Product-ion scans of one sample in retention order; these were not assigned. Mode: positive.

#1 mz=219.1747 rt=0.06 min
strong (>30%): 90.977 172.953 195.944 196.940 219.174
medium (5-30%): 84.960 154.942 174.985 190.965 194.944 203.143 214.950
weak (<5%): 95.049 214.930

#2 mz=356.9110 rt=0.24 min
strong (>30%): 90.977 220.935
medium (5-30%): 288.921 320.859

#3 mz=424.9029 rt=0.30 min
strong (>30%): 90.977 220.935 288.921 360.852
medium (5-30%): 361.851 362.850

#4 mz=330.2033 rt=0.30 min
strong (>30%): 124.087 165.114 207.124
medium (5-30%): 64.978 83.061 90.977 148.087 166.098 208.128 230.140 244.933 266.915
weak (<5%): 125.091 166.117

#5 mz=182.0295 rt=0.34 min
strong (>30%): 113.964 131.974 159.013
medium (5-30%): 72.937 90.948 116.966 130.982 141.959 144.998 156.998 159.969 160.014

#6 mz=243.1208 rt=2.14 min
strong (>30%): 243.120
medium (5-30%): 84.960 162.008 220.906 238.914
weak (<5%): 66.928 67.007 83.086 127.051 219.124

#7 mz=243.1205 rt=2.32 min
strong (>30%): 243.120
medium (5-30%): 74.955 84.960 95.986 108.118 161.843 162.007 220.907

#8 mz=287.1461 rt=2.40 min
strong (>30%): 90.977 287.146
medium (5-30%): 124.088 202.230 220.935 237.908 240.909 271.152
weak (<5%): 111.117 165.115

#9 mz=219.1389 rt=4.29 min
strong (>30%): 90.977 172.953 219.139
medium (5-30%): 154.942 163.075 190.966
weak (<5%): 133.101 177.128 198.001 205.123

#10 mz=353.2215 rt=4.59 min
strong (>30%): 230.140
medium (5-30%): 124.087 148.087 231.143 308.900
weak (<5%): 83.061 87.044

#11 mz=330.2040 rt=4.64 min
strong (>30%): 98.984 124.087 165.114 207.124
medium (5-30%): 83.061 90.976 125.072 166.098 180.997 182.071 208.129 230.138 273.773
weak (<5%): 51.019

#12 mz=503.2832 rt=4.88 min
strong (>30%): 503.281
medium (5-30%): 59.050 72.081 174.128

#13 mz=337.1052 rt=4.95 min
strong (>30%): 337.106
medium (5-30%): 299.063
weak (<5%): 57.114 65.285 66.218 73.666 78.296 85.264 108.286

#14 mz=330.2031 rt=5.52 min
strong (>30%): 124.087 165.114 207.124
medium (5-30%): 83.061 125.071 148.087 166.098 166.118 208.127

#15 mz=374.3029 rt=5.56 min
strong (>30%): 374.304
medium (5-30%): 73.029
weak (<5%): 59.909 64.978 82.935 83.086 85.101 89.060 90.977 95.086 151.097 263.277 300.372 349.906

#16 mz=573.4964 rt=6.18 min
strong (>30%): 573.496
medium (5-30%): 64.978
weak (<5%): 57.032 83.947 90.977 242.099 453.142

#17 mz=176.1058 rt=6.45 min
strong (>30%): 82.053 134.071 135.079 176.106
medium (5-30%): 88.022 93.045 94.053 95.061 107.967 108.068 136.083 153.090 161.082
weak (<5%): 68.050

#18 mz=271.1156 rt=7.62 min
strong (>30%): 135.003 254.248 271.115
medium (5-30%): 64.978 100.076 100.112 162.998 184.889 190.970 209.164 227.176
weak (<5%): 57.070 90.977 204.987

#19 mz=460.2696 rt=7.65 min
strong (>30%): 119.086
medium (5-30%): 64.978 90.977 120.089 135.081
weak (<5%): 136.085 158.964

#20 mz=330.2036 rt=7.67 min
strong (>30%): 124.087 165.114 207.124
medium (5-30%): 83.061 125.091 148.087 166.098 166.117 208.128
weak (<5%): 125.071 230.140

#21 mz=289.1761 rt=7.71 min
strong (>30%): 124.087 165.114 166.098
medium (5-30%): 83.061 125.071 125.091 148.087 166.118 167.101 231.124

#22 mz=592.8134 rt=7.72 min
strong (>30%): 90.977
medium (5-30%): 158.964 184.890 226.952 306.895 308.890 310.310
weak (<5%): 64.978 238.907 252.877 320.864 327.335 536.334 554.843

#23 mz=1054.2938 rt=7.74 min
strong (>30%): 91.057 167.056 225.043 239.095 299.061 355.070
medium (5-30%): 73.047 149.045 240.096 281.050 285.008 356.073 359.029 593.642

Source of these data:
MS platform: Q Exactive
Study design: Metabolic profiling of a molecule named 94NPD1 related to kulomo, from the sea hare-like mollusc Philinopsis speciosa. The run set holds one sample together with blanks and a standard mix.
Sample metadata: method: C18 RP UHPLC, positive LC-MS/MS, Q Exactive; run type: blank
Study: Kulomo-related molecule 94NPD1
